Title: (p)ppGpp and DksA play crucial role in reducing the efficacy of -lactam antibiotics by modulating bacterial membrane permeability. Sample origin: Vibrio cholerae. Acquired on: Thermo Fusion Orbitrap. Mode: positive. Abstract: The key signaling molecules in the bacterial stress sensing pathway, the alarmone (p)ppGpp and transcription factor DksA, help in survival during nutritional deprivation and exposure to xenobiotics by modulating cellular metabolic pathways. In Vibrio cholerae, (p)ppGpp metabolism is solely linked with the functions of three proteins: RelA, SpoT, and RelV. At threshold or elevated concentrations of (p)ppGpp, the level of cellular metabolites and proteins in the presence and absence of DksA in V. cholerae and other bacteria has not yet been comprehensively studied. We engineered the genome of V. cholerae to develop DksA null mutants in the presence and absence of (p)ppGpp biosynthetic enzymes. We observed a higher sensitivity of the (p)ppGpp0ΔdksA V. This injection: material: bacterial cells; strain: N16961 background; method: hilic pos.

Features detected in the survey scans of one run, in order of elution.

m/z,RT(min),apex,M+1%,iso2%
221.1536,17.94,9.4e3,-,-
186.0430,17.94,6.2e3,-,-
143.1067,17.97,1.6e4,-,-
197.1536,17.97,9.8e3,-,-
306.2640,17.97,6.3e3,-,-
190.1074,17.97,6.1e3,-,-
141.1638,18.00,1.9e4,-,-
127.0754,18.00,1.0e4,-,-
138.9195,18.00,7.7e3,-,-
97.0649,18.00,6.1e3,-,-
371.1014,18.03,1.6e4,-,-
129.0911,18.03,6.2e3,-,-
237.1849,18.03,6.1e3,-,-
484.0760,18.03,6.0e3,-,-
171.1380,18.06,2.2e4,-,-
420.3191,18.09,3.6e4,-,-
95.0605,18.09,6.9e3,-,-
158.0812,18.09,6.2e3,-,-
133.0860,18.12,1.4e4,-,-
176.0230,18.12,1.3e4,-,-
146.0812,18.12,1.3e4,-,-
195.9771,18.12,7.7e3,-,-
272.2584,18.12,7.1e3,-,-
159.1016,18.12,6.7e3,-,-
217.1799,18.12,6.1e3,-,-
348.3110,18.12,6.1e3,-,-
143.0816,18.15,6.7e3,-,-
163.1329,18.18,9.7e4,-,-
177.0071,18.18,1.7e4,-,-
104.0707,18.18,1.4e4,-,-
215.1642,18.18,1.1e4,-,-
219.1744,18.18,8.5e3,-,-
108.0809,18.18,7.1e3,-,-
72.0445,18.18,5.9e3,-,-
288.2250,18.20,1.5e4,-,-
73.0650,18.20,1.3e4,-,-
185.1536,18.20,1.1e4,-,-
446.1193,18.23,3.1e4,-,-
153.1274,18.23,2.6e4,-,-
125.0962,18.23,1.2e4,-,-
241.2162,18.23,1.1e4,-,-
137.1325,18.26,4.6e4,-,-
256.1908,18.26,7.0e3,-,-
123.0846,18.26,6.9e3,-,-
200.1726,18.29,1.2e4,-,-
151.1118,18.29,9.5e3,-,-
75.0918,18.32,1.1e4,-,-
110.0601,18.32,7.2e3,-,-
466.1397,18.35,2.6e4,22,-
234.2428,18.35,1.9e4,-,-
284.2948,18.35,7.7e3,-,-
177.1121,18.35,6.5e3,-,-
284.8054,18.35,6.3e3,-,-
328.7355,18.35,5.8e3,-,-
305.2516,18.38,2.4e4,-,-
111.1169,18.38,2.4e4,-,-
263.2493,18.38,8.7e3,-,-
116.9860,18.38,6.9e3,-,-
229.1435,18.38,6.0e3,-,-
465.1427,18.41,6.9e4,-,-
217.2162,18.41,9.2e3,-,-
684.2031,18.44,6.7e3,-,-
145.1336,18.44,5.9e3,-,-
79.0214,18.47,6.1e4,-,-
195.1228,18.47,1.3e4,-,-
167.1067,18.47,1.1e4,-,-
86.0602,18.47,9.7e3,-,-
138.1359,18.47,7.2e3,-,-
96.0445,18.47,5.9e3,-,-
199.1693,18.50,7.7e4,-,-
152.1282,18.53,1.7e4,-,-
153.0910,18.53,7.7e3,-,-
207.1744,18.56,1.1e4,-,-
219.0176,18.59,1.5e4,-,-
262.9780,18.59,6.5e3,-,-
287.2217,18.62,8.0e4,-,-
299.2581,18.62,6.8e3,-,-
253.2163,18.62,6.8e3,-,-
320.8401,18.62,6.4e3,-,-
195.1228,18.65,1.3e4,-,-
132.0656,18.65,1.1e4,-,-
134.0812,18.65,8.4e3,-,-
145.0972,18.65,6.2e3,-,-
483.0760,18.68,1.8e4,-,-
546.6535,18.68,6.4e3,-,-
89.0599,18.71,1.3e4,-,-
457.2716,18.71,6.7e3,-,-
175.1635,18.74,1.4e4,-,-
125.0710,18.74,1.0e4,-,-
176.0928,18.74,6.8e3,-,-
187.1329,18.74,6.2e3,-,-
140.1152,18.77,1.7e4,-,-
126.0550,18.80,8.5e3,-,-
195.1227,18.83,1.2e4,-,-
113.0598,18.83,6.7e3,-,-
180.1594,18.86,1.6e4,-,-
113.0710,18.88,9.2e3,-,-
114.0663,18.88,8.1e3,-,-
203.2230,18.91,7.6e4,-,-
116.0166,18.94,1.8e4,-,-
